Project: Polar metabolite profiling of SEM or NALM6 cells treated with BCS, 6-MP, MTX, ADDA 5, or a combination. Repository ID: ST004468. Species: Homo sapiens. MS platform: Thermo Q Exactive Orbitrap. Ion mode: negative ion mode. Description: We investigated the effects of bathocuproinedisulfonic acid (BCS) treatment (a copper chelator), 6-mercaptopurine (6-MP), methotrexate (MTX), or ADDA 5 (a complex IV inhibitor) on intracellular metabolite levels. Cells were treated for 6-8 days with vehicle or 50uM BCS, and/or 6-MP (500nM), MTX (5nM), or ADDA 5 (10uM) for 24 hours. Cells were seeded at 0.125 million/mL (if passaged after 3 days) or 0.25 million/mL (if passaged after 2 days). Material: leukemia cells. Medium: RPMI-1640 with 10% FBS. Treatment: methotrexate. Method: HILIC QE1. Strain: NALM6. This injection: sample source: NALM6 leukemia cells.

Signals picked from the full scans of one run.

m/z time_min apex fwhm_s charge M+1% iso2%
128.036 6.19 6.8e6 13 1 8 -
293.052 6.19 5.8e6 3 1 11 -
75.009 6.22 4.2e7 16 - - -
130.015 6.25 2.3e7 6 1 4 -
245.972 6.30 7.1e6 3 1 7 -
305.033 6.37 1.1e7 5 - - -
105.019 6.38 1.2e8 5 - - -
190.036 6.38 7.4e7 11 1 6 -
130.015 6.38 7.4e7 10 1 4 1
191.020 6.38 6.2e7 22 1 7 1
257.982 6.38 6.0e7 3 1 12 8
175.025 6.38 1.7e7 6 - - -
138.986 6.38 9.9e6 13 1 7 -
169.992 6.38 8.6e6 27 1 6 -
364.992 6.38 8.1e6 3 1 16 11
219.032 6.38 7.3e6 14 - - -
94.981 6.38 7.0e6 11 - - -
128.035 6.38 6.6e6 48 - - -
350.976 6.38 6.0e6 3 1 14 10
228.013 6.38 6.0e6 3 - - -
790.939 6.43 2.6e7 6 - - -
245.972 6.43 1.5e7 5 1 7 4
641.945 6.43 9.3e6 3 - - -
394.966 6.46 9.4e7 6 1 16 8
257.982 6.46 5.2e7 5 1 12 13
153.997 6.46 4.2e7 21 1 5 -
306.986 6.46 2.4e7 5 1 13 8
431.077 6.46 6.0e6 6 1 20 4
88.004 6.57 1.1e7 10 - - -
94.981 6.65 9.0e6 6 - - -
154.015 6.65 6.4e6 42 - - -
394.966 6.78 7.8e7 6 1 15 8
306.986 6.78 1.6e7 5 1 12 2
245.972 6.78 1.5e7 4 1 5 5
135.030 6.81 4.7e8 6 - - -
307.048 6.81 1.2e8 4 1 10 2
335.043 6.81 8.5e7 6 1 11 3
279.053 6.81 8.2e7 4 - - -
337.059 6.81 3.2e7 5 1 11 2
309.064 6.81 3.0e7 4 1 8 3
306.052 6.81 3.0e7 4 - - -
201.052 6.81 2.3e7 21 1 7 -
334.047 6.81 2.1e7 5 - - -
278.057 6.81 2.0e7 4 - - -
249.062 6.81 1.2e7 13 1 9 2
336.063 6.81 8.5e6 4 - - -
166.044 6.81 7.9e6 14 - - -
308.067 6.81 7.2e6 4 - - -
263.058 6.81 5.9e6 4 1 8 6
103.004 6.84 9.3e7 8 - - -
105.019 6.84 1.0e7 10 - - -
280.056 6.89 7.0e6 9 1 18 4
135.030 6.92 6.1e8 8 1 5 1
163.025 6.92 3.4e8 10 1 6 1
165.040 6.92 1.3e8 14 - - -
257.982 6.92 4.2e7 5 1 14 12
173.009 6.92 2.1e7 14 1 6 -
129.019 6.92 1.4e7 11 - - -
191.020 6.92 1.2e7 10 - - -
94.981 6.92 8.5e6 10 - - -
245.972 6.92 7.6e6 5 1 7 -
313.024 6.92 6.7e6 3 1 8 -
153.997 6.97 4.5e7 19 - - -
197.987 7.00 1.6e8 13 1 7 4
365.993 7.00 2.2e7 8 1 16 -
123.999 7.00 6.2e6 14 1 6 -
103.004 7.13 2.7e7 6 - - -
394.966 7.21 4.8e7 6 - - -
335.043 7.21 1.9e7 3 - - -
191.020 7.21 1.8e7 6 1 8 1
341.975 7.21 1.5e7 3 1 12 8
129.019 7.21 1.5e7 6 1 6 -
103.004 7.21 1.5e7 5 - - -
307.048 7.21 1.4e7 3 1 11 53
365.993 7.21 1.2e7 3 - - -
291.036 7.21 1.1e7 5 1 12 3
279.053 7.21 8.7e6 3 - - -
161.009 7.21 6.8e6 10 1 6 -
115.004 7.24 2.7e7 6 - - -
105.019 7.24 1.1e7 27 1 3 -
306.986 7.26 8.9e6 3 1 14 11
363.038 7.26 6.5e6 3 - - -
145.014 7.32 9.7e8 18 - - -
291.036 7.32 1.6e7 3 1 9 2
180.991 7.32 1.1e7 6 - - -
394.966 7.40 5.9e7 3 1 15 8
135.030 7.40 2.2e7 11 - - -
245.972 7.40 1.4e7 3 1 7 4
306.986 7.40 1.2e7 3 1 11 8
145.008 7.40 6.3e6 10 - - -
394.966 7.48 3.8e7 3 - - -
144.007 7.48 3.2e7 23 - - -
197.808 7.48 7.8e6 8 - - -
245.972 7.48 7.1e6 3 1 7 5
145.010 7.48 7.0e6 8 1 10 -
291.036 7.51 2.5e7 4 1 11 1
180.991 7.51 1.9e7 5 - - -
142.999 7.51 1.8e7 13 - - -
213.982 7.51 9.7e6 35 1 9 6
337.042 7.51 7.6e6 5 1 14 3
